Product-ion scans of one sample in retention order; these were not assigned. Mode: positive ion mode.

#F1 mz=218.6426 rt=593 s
strong (>30%): 167.023 207.132
medium (5-30%): 111.121 121.098 131.003 149.013 151.147 183.146 198.126 198.144

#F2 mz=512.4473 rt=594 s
strong (>30%): 512.448
medium (5-30%): 510.431
weak (<5%): 182.121 190.127 196.135 208.136 376.277 376.780 509.555 510.359

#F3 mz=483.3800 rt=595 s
strong (>30%): 483.381
medium (5-30%): 481.365
weak (<5%): 86.095 321.277 363.045 383.339 403.312 453.365 480.375 480.394

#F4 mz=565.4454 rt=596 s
strong (>30%): 565.447
medium (5-30%): 145.086 170.159 282.284 562.430 563.419
weak (<5%): 104.103 293.210 295.224 563.498

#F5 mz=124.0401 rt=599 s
strong (>30%): 124.041
weak (<5%): 81.074

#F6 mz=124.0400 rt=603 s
strong (>30%): 124.041 124.088
medium (5-30%): 123.063 123.094
weak (<5%): 123.043 123.875

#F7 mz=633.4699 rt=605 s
strong (>30%): 216.065 633.470
medium (5-30%): 198.058
weak (<5%): 125.077 173.018 184.072 216.029 533.313 602.209 631.451

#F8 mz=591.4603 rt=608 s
strong (>30%): 591.459
medium (5-30%): 293.213 533.260
weak (<5%): 321.240 445.210 446.210 460.221 461.234 534.266 588.443

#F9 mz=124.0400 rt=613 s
strong (>30%): 124.039 124.089
medium (5-30%): 123.058 123.093
weak (<5%): 123.963

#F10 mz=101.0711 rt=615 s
strong (>30%): 100.077 101.072

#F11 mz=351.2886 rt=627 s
strong (>30%): 349.276 351.287
medium (5-30%): 123.083 137.103 160.083 179.143 239.247 293.212 308.267 349.327

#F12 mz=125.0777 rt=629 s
strong (>30%): 115.966 118.969

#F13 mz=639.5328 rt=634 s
strong (>30%): 636.493 639.533
medium (5-30%): 637.449 637.498
weak (<5%): 320.231 329.241 330.254 339.282 635.497 637.291

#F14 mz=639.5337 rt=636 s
strong (>30%): 639.532
medium (5-30%): 636.486 637.516
weak (<5%): 278.154 330.256 374.244 572.410 636.427 637.215 637.444

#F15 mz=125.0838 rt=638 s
strong (>30%): 108.045

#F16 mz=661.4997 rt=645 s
strong (>30%): 337.238 661.504
medium (5-30%): 347.250 355.266 439.202 658.550 659.122 659.490 659.564
weak (<5%): 659.852

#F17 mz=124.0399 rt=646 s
strong (>30%): 124.040 124.088
medium (5-30%): 123.092
weak (<5%): 123.058 123.967

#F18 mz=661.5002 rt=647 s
strong (>30%): 337.236 661.499
medium (5-30%): 338.244 347.258 348.254 658.473 659.488
weak (<5%): 184.071 307.191 337.154

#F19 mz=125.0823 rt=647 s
strong (>30%): 124.040 124.087
medium (5-30%): 125.042 125.078
weak (<5%): 123.854 123.961

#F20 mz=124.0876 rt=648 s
strong (>30%): 124.088
weak (<5%): 78.034

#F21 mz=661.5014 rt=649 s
strong (>30%): 337.238 661.502
medium (5-30%): 338.240 347.257
weak (<5%): 348.262 658.487 659.443 659.527 659.561

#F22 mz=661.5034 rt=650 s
strong (>30%): 337.237 661.503
medium (5-30%): 338.240 347.258
weak (<5%): 299.257 339.241 348.260 495.270 658.453 659.494

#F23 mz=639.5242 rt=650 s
strong (>30%): 639.532
medium (5-30%): 191.155 223.170 279.233 280.236 297.246 315.254 325.276 636.493 637.521

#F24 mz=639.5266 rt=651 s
strong (>30%): 639.534
medium (5-30%): 123.117 149.135 279.234 297.244 315.253 374.240 402.226 621.537 637.501

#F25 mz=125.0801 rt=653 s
strong (>30%): 78.035 84.959 96.045 101.948 107.058 115.969 116.975

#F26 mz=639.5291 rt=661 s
strong (>30%): 636.530 639.536
medium (5-30%): 183.141 264.273 277.213 332.294 341.271 636.435 637.361 637.524

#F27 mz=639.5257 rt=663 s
strong (>30%): 636.522 639.527
medium (5-30%): 148.121 277.224 341.273 431.313 637.476 637.525
weak (<5%): 126.055 637.267

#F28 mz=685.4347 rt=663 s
strong (>30%): 685.439
medium (5-30%): 245.153 355.268 441.218 620.445 651.301 653.516 682.477 682.620 683.448

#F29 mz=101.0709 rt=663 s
strong (>30%): 101.072
medium (5-30%): 98.008

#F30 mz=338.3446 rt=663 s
strong (>30%): 338.344
medium (5-30%): 88.113 170.151 181.013 184.131 186.117 192.880 234.206 282.199 298.308

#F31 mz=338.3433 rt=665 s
strong (>30%): 338.344
medium (5-30%): 81.071 88.111 142.122 153.130 170.155
weak (<5%): 114.088 131.000 263.895 290.251

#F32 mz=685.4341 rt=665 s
strong (>30%): 685.436
medium (5-30%): 355.266 653.512 682.506 682.563 683.490
weak (<5%): 223.064 265.159 523.342 683.611

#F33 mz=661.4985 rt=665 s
strong (>30%): 661.500
medium (5-30%): 216.060 337.237 659.477 659.556
weak (<5%): 327.292 364.256 551.340 658.488 658.566

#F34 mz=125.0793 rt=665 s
strong (>30%): 125.078
medium (5-30%): 80.046 84.052 96.061 115.966 116.972

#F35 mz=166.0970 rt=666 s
strong (>30%): 166.093
medium (5-30%): 120.080 121.082 122.074 124.090 125.987 150.064

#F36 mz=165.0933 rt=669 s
strong (>30%): 165.093
medium (5-30%): 83.059 109.080 110.059 120.081 122.075 124.087 125.094 137.986 149.104

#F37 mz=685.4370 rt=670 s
strong (>30%): 685.437
weak (<5%): 202.127 245.115 269.171 290.149 313.280 355.269 450.510 682.513 682.589

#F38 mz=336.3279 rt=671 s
strong (>30%): 336.328
medium (5-30%): 98.059 106.900 247.244 317.299
weak (<5%): 88.114 95.085 168.138 170.156 182.156

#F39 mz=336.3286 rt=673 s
strong (>30%): 336.327
medium (5-30%): 153.028 208.116 217.067 238.222 317.299 334.240 334.310
weak (<5%): 123.091 230.043

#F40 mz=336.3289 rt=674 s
strong (>30%): 336.328
medium (5-30%): 140.110 334.315
weak (<5%): 97.063 98.062 141.113 159.126 240.071 267.185 334.224

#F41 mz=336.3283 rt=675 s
strong (>30%): 336.326
medium (5-30%): 122.094 237.122 244.151 298.311 316.940 317.295 318.299 334.208 334.304

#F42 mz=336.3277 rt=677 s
strong (>30%): 298.310 336.327
medium (5-30%): 82.932 177.147 291.273 296.220 317.267 317.302 318.303 334.305

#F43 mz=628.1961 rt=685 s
strong (>30%): 223.066 225.044 299.065 355.074 371.105 372.102
medium (5-30%): 281.055 285.014 356.076 445.122

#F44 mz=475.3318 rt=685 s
strong (>30%): 258.187
medium (5-30%): 215.131 216.140 228.141 242.156 259.189
weak (<5%): 243.164 429.238 473.315

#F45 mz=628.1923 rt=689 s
strong (>30%): 223.067 299.065 355.071 371.101 372.104
medium (5-30%): 281.053 285.009 297.091 445.125 626.542

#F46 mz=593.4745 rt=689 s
strong (>30%): 593.474
medium (5-30%): 321.242
weak (<5%): 310.313 328.325 573.520 574.506 580.504 590.453 590.494 591.448

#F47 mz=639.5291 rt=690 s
strong (>30%): 639.532
medium (5-30%): 330.254 343.227 637.435 637.508
weak (<5%): 264.271 355.260 411.354 621.514 636.509

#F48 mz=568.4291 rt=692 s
strong (>30%): 568.431
medium (5-30%): 119.087 131.088 145.101 159.117 209.135 282.281 300.289 476.366 477.377

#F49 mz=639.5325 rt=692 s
strong (>30%): 639.531
medium (5-30%): 366.224 501.470 636.465 637.428 637.544 637.965
weak (<5%): 237.051 279.238 623.508

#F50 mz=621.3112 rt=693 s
strong (>30%): 621.303
medium (5-30%): 264.270 348.261 447.217 460.226 561.280 562.281 618.488 618.558 619.486

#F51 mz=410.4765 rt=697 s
strong (>30%): 410.473
medium (5-30%): 109.100
weak (<5%): 123.106 127.106 214.260 240.272 301.138 366.013 377.309 408.314

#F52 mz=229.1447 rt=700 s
strong (>30%): 229.143
medium (5-30%): 118.983 162.056 181.980 184.887 186.982 189.113 204.988

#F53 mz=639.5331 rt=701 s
strong (>30%): 639.534
medium (5-30%): 184.071 207.146 330.253 343.238 495.453 636.446 636.504 637.447 637.519

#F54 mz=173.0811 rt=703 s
strong (>30%): 173.081
medium (5-30%): 129.051 130.061 132.093 143.978 155.978
weak (<5%): 128.105

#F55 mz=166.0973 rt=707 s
strong (>30%): 166.101
medium (5-30%): 94.049 109.076 111.087 120.083 123.087 124.087 148.053 149.058 149.089

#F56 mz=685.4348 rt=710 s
strong (>30%): 685.438
medium (5-30%): 184.075 643.291 683.505
weak (<5%): 153.117 192.108 199.151 411.304 644.302 682.513

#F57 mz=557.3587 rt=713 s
strong (>30%): 557.362
medium (5-30%): 281.257 351.156 418.212 419.221 420.222 421.233 489.301 554.381 555.404

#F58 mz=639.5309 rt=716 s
strong (>30%): 639.530
medium (5-30%): 264.276 495.442 496.444 636.463 637.199 637.485
weak (<5%): 619.432 623.512 635.538

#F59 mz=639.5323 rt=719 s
strong (>30%): 639.533
medium (5-30%): 282.280 624.442 636.505 637.466 637.539
weak (<5%): 223.179 309.275 496.439 622.598

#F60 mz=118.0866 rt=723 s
strong (>30%): 118.086
weak (<5%): 100.078

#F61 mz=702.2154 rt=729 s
strong (>30%): 223.065 225.046 297.086 299.063 355.070 371.104 445.123
medium (5-30%): 285.013 300.063 372.105

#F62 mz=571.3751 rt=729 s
strong (>30%): 571.378
medium (5-30%): 300.290 378.187 433.243 435.244 568.447 568.507 568.565 569.434 569.559

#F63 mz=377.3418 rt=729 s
strong (>30%): 377.341
medium (5-30%): 85.099 88.109 120.081 158.822 167.092 226.959 273.071
weak (<5%): 150.134 171.940

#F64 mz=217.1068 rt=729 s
strong (>30%): 217.106
medium (5-30%): 134.083 136.924 148.073 161.966 162.105 175.106 191.094 192.974 198.109

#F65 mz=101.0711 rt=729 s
strong (>30%): 101.071
weak (<5%): 98.009

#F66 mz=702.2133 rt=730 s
strong (>30%): 223.067 299.063 355.071 371.102 699.504
medium (5-30%): 225.044 281.052 285.011 297.082 445.125

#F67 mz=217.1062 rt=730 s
strong (>30%): 217.107
medium (5-30%): 81.069 133.926 159.155 180.992

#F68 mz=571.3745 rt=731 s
strong (>30%): 568.573 569.491 571.375
medium (5-30%): 282.289 283.291 365.169 417.246 433.231 568.429 569.544

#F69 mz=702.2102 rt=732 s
strong (>30%): 223.066 225.042 299.062 355.073 356.074 359.028 371.098 373.101 445.119 700.519

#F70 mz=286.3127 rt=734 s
strong (>30%): 286.312
medium (5-30%): 85.101 243.879 261.891 276.278 284.297
weak (<5%): 139.009 225.097 246.914 263.891

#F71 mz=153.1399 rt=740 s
strong (>30%): 153.140
medium (5-30%): 152.084 152.117 153.081

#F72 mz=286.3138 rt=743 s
strong (>30%): 286.314
medium (5-30%): 229.089 234.907 235.898 241.116 251.901 281.902 284.147 284.200
weak (<5%): 221.864

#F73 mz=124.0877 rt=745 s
strong (>30%): 124.088
weak (<5%): 83.059

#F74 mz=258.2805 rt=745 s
strong (>30%): 258.283
medium (5-30%): 85.102

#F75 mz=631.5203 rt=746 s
strong (>30%): 631.516
medium (5-30%): 225.049 299.064 617.562 628.526 628.611 629.505 629.557 629.622
weak (<5%): 264.264

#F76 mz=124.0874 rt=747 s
strong (>30%): 124.040 124.087
medium (5-30%): 123.093
weak (<5%): 123.052 123.904 123.964

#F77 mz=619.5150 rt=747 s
strong (>30%): 617.549 619.516
medium (5-30%): 257.218 264.270 571.502 616.543 617.432 617.499
weak (<5%): 165.163 364.272

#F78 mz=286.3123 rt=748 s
strong (>30%): 286.312
medium (5-30%): 85.100 99.109 214.144 220.872 238.884 238.942 261.889 269.093 279.914

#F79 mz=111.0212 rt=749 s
strong (>30%): 97.010 106.015
medium (5-30%): 88.008 98.010 101.010 107.014 109.021 109.079 111.024

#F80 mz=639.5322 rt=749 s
strong (>30%): 639.533
medium (5-30%): 636.526 637.421 637.511
weak (<5%): 119.087 234.148 588.510 623.599 636.450 636.786

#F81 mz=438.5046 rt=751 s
strong (>30%): 438.505
weak (<5%): 117.074 137.133 152.108 155.045 173.026 242.281 364.347 405.300 436.378

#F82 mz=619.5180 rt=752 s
strong (>30%): 617.547 619.516
medium (5-30%): 264.273 571.513 604.612 616.463 616.523 617.411 617.468 617.623

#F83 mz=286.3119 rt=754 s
strong (>30%): 286.310
medium (5-30%): 192.876 237.890 243.057 253.918 261.894 263.894 282.914
weak (<5%): 258.165 279.909

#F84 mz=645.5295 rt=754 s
strong (>30%): 645.531
medium (5-30%): 264.270 282.279 630.609 642.482 643.491 643.569
weak (<5%): 117.094 347.260 415.360

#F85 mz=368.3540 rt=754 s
strong (>30%): 368.349
medium (5-30%): 181.019 181.077 214.028 282.304 326.339 355.072 366.191 366.298 366.376

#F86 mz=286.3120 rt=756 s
strong (>30%): 286.315
medium (5-30%): 85.102 118.974 119.954 227.057 237.905 243.885 251.917 258.181 261.893

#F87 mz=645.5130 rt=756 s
strong (>30%): 645.514
medium (5-30%): 264.268 630.626 631.625 642.479 643.494 643.570
weak (<5%): 337.231 348.710 642.545

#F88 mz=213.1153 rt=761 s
strong (>30%): 213.118
medium (5-30%): 145.086 170.190 173.072 174.106 181.081 211.128

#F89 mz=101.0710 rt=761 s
strong (>30%): 101.071
medium (5-30%): 100.076

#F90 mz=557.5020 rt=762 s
strong (>30%): 557.502
weak (<5%): 81.071 225.046 427.222 537.529 545.158 554.433 554.545 555.281 555.460

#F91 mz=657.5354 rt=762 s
strong (>30%): 657.531
medium (5-30%): 655.506
weak (<5%): 124.084 137.113 191.183 616.431 654.451 654.492 654.544 655.413

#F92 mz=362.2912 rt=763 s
strong (>30%): 106.066
medium (5-30%): 83.077 85.098 162.107 190.994 248.231 298.124 316.116 328.302 345.194

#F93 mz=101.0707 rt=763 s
strong (>30%): 101.070
medium (5-30%): 98.004

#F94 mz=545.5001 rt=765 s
strong (>30%): 545.502
medium (5-30%): 524.500 542.530
weak (<5%): 216.151 270.278 280.343 331.212 508.533 532.852 543.355

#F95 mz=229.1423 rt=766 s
strong (>30%): 229.142
medium (5-30%): 122.096 145.913 175.150 184.026 184.896 189.105 190.099

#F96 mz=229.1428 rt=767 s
strong (>30%): 229.142
medium (5-30%): 119.975
weak (<5%): 79.064 86.094 130.086 148.086 149.068 163.968 165.961 189.137

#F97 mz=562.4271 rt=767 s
strong (>30%): 562.421
medium (5-30%): 258.191 264.272 282.279 308.130 308.295 325.323 559.530 560.380 560.522

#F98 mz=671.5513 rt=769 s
strong (>30%): 671.550
medium (5-30%): 669.507
weak (<5%): 435.293 437.344 668.498 668.580 668.641 669.430 669.561 669.956

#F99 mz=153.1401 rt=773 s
strong (>30%): 153.140
weak (<5%): 96.081

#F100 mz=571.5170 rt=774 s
strong (>30%): 571.518
medium (5-30%): 568.565
weak (<5%): 282.284 283.302 300.294 568.426 568.476 568.525 569.368 569.442

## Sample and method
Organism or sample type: Mus musculus
Mass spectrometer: maXis
Strain: C57Bl/6
Antibiotics: none
Genotype: Cd8a knockout
Extract: ethanol-water (9:1)
Material: feces
Health: CD8KO
Time: 11 months
Treatment: normal chow diet
Method: reverse phase C18, ESI positive, maXis Impact HD
Project: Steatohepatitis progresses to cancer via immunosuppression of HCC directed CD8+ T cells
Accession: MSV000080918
